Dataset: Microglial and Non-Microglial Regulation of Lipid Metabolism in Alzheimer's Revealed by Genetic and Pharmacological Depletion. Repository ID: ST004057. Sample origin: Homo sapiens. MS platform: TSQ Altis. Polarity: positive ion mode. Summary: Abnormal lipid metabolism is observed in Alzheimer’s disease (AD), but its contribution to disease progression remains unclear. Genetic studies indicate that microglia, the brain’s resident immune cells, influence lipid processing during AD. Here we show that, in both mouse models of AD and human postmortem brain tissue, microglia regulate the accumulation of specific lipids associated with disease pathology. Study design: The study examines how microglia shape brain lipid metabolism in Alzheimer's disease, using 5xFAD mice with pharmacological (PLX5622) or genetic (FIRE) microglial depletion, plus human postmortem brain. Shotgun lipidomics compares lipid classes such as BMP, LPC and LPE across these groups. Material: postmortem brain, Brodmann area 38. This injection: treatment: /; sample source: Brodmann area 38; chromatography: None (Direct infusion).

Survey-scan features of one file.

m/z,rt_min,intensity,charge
895.9,0.85,2.6e5,-
887.8,0.85,2.5e5,-
968.0,0.85,2.5e5,-
697.9,0.85,2.4e5,-
577.7,0.85,2.3e5,-
951.8,0.85,2.3e5,-
522.2,0.85,1.7e5,-
584.3,0.87,2.6e5,-
975.2,0.87,2.3e5,-
951.3,0.87,2.2e5,-
546.3,0.87,2.2e5,-
558.2,0.87,2.1e5,-
504.2,0.87,1.5e5,-
932.3,0.89,2.6e5,-
934.8,0.89,2.6e5,-
560.3,0.89,2.3e5,-
970.6,0.89,2.3e5,-
923.0,0.89,2.1e5,-
953.1,0.89,1.9e5,-
571.3,0.90,2.7e5,-
863.1,0.90,2.6e5,-
879.1,0.90,2.6e5,-
894.0,0.90,2.6e5,-
608.0,0.90,2.5e5,-
626.7,0.90,2.4e5,-
856.9,0.90,2.3e5,-
512.3,0.90,2.3e5,-
937.5,0.90,2.2e5,-
880.1,0.92,2.7e5,-
960.3,0.92,2.5e5,-
972.8,0.92,2.5e5,-
998.8,0.92,2.4e5,-
992.5,0.92,2.3e5,-
827.0,0.92,2.3e5,-
901.1,0.92,1.7e5,-
599.9,0.94,2.7e5,-
886.7,0.94,2.7e5,1
677.2,0.94,2.6e5,-
917.9,0.94,2.4e5,-
601.9,0.94,2.2e5,-
520.1,0.94,2.2e5,-
554.1,0.94,2.1e5,-
583.8,0.94,2.0e5,-
511.2,0.94,1.7e5,-
690.6,0.95,2.7e5,-
969.6,0.95,2.6e5,-
936.7,0.95,2.6e5,-
891.2,0.95,2.5e5,-
864.9,0.95,2.5e5,-
967.1,0.95,2.3e5,-
574.0,0.95,2.1e5,-
938.4,0.95,2.0e5,-
904.8,0.95,1.9e5,-
917.1,0.95,1.8e5,-
931.2,0.97,2.7e5,-
949.3,0.97,2.6e5,-
904.3,0.97,2.5e5,-
919.5,0.97,2.5e5,-
950.7,0.97,2.4e5,-
973.3,0.97,2.4e5,-
918.6,0.97,2.3e5,-
650.2,0.97,2.2e5,-
539.9,0.97,1.8e5,-
977.3,0.99,2.2e5,-
926.2,0.99,2.1e5,-
933.2,0.99,2.1e5,-
992.2,0.99,2.0e5,-
935.3,0.99,2.0e5,-
904.0,0.99,1.6e5,-
965.3,1.00,2.4e5,-
968.4,5.02,2.0e5,-
986.6,5.04,2.4e5,-
628.6,5.04,2.3e5,-
888.8,5.05,2.1e5,-
977.7,5.05,1.8e5,-
924.9,5.06,1.8e5,-
959.2,5.08,2.5e5,-
993.1,5.08,1.9e5,-
998.9,5.08,1.9e5,-
859.0,5.09,2.1e5,-
887.5,5.09,1.9e5,-
928.2,5.12,2.5e5,-
870.7,5.12,2.3e5,-
910.0,5.12,2.1e5,-
907.4,5.12,2.1e5,-
950.2,5.12,1.8e5,-
652.7,5.12,1.4e5,-
899.0,5.13,2.6e5,-
982.9,5.13,1.7e5,-
642.9,5.14,2.6e5,-
997.8,5.14,1.9e5,-
993.7,5.16,2.2e5,-
890.8,5.16,2.2e5,-
904.2,5.16,1.9e5,-
677.5,5.17,2.7e5,-
656.9,5.17,2.6e5,-
877.8,5.17,2.6e5,-
925.4,5.17,2.4e5,-
981.4,5.17,2.4e5,-
867.4,5.17,2.3e5,-
953.8,5.17,2.1e5,-
882.1,5.17,1.9e5,-
826.2,5.18,2.5e5,-
863.1,5.18,1.8e5,-
884.4,5.20,2.6e5,-
624.7,5.20,2.5e5,-
707.2,5.20,2.5e5,-
916.9,5.21,2.0e5,-
716.0,5.22,2.7e5,-
868.3,5.22,2.6e5,-
953.4,5.22,2.3e5,-
969.2,5.22,2.3e5,-
918.3,5.24,2.4e5,-
890.4,5.24,2.4e5,-
988.1,5.24,2.0e5,-
963.2,5.24,1.7e5,-
908.7,5.25,2.7e5,-
867.9,5.25,2.4e5,-
896.2,5.25,2.1e5,-
966.8,5.25,2.0e5,-
958.3,5.25,1.9e5,-
940.7,5.25,1.8e5,-
617.7,5.26,2.7e5,-
886.2,5.26,2.1e5,-
922.9,5.26,1.9e5,-
949.2,5.26,1.9e5,-
997.3,5.28,2.3e5,-
962.0,5.28,2.2e5,-
731.3,5.28,2.2e5,-
913.4,5.28,2.1e5,-
910.4,5.28,1.9e5,-
897.3,5.29,2.5e5,-
857.1,5.29,2.1e5,-
870.2,5.29,2.0e5,-
932.8,5.29,2.0e5,-
970.1,5.29,1.9e5,-
855.8,5.30,1.8e5,-
868.2,5.32,2.4e5,-
964.3,5.32,2.2e5,-
996.4,5.33,2.5e5,-
876.4,5.33,2.4e5,-
987.4,5.33,2.3e5,-
948.3,5.33,2.2e5,-
888.1,5.33,2.1e5,-
981.7,5.33,1.9e5,-
921.2,5.33,1.8e5,-
907.9,5.34,2.4e5,-
953.0,5.34,2.2e5,-
608.4,5.34,2.1e5,-
941.9,5.34,2.0e5,-
938.2,5.34,1.9e5,-
641.1,5.36,2.6e5,-
654.0,5.36,2.6e5,-
628.5,5.36,2.6e5,-
889.3,5.36,2.0e5,-
885.1,5.36,1.9e5,-
964.8,5.36,1.9e5,-
986.2,5.36,1.8e5,-
994.0,5.36,1.5e5,-
990.8,5.37,2.4e5,-
984.0,5.40,1.7e5,-
857.2,5.41,2.1e5,-
944.4,5.42,2.3e5,-
914.5,5.44,2.4e5,-
863.5,5.44,2.4e5,-
886.7,5.44,2.3e5,-
957.9,5.44,2.1e5,-
940.2,5.44,1.9e5,-
963.3,5.44,1.9e5,-
608.2,5.45,2.4e5,-
889.7,5.45,2.3e5,-
919.9,5.45,2.3e5,-
895.4,5.45,2.2e5,-
894.4,5.46,2.3e5,-
825.4,5.46,2.2e5,-
879.1,5.46,2.1e5,1
956.1,5.46,1.9e5,-
610.1,5.48,2.7e5,-
928.4,5.48,2.3e5,-
907.1,5.48,2.1e5,-
925.5,5.48,1.8e5,-
950.1,5.48,1.8e5,-
827.0,5.49,2.6e5,-
927.4,5.49,2.4e5,-
887.2,5.49,2.2e5,-
981.5,5.49,2.2e5,1
989.1,5.49,2.1e5,-
977.6,5.49,2.1e5,-
975.1,5.49,1.8e5,-
962.1,5.49,1.6e5,-
618.6,5.50,2.7e5,-
885.7,5.50,2.1e5,-
951.8,5.50,2.1e5,-
984.5,5.50,1.8e5,-
988.3,5.50,1.7e5,-
995.2,5.50,1.7e5,-
633.2,5.52,2.6e5,-
966.4,5.52,2.2e5,-
866.0,5.52,2.0e5,-
964.6,5.52,1.8e5,-
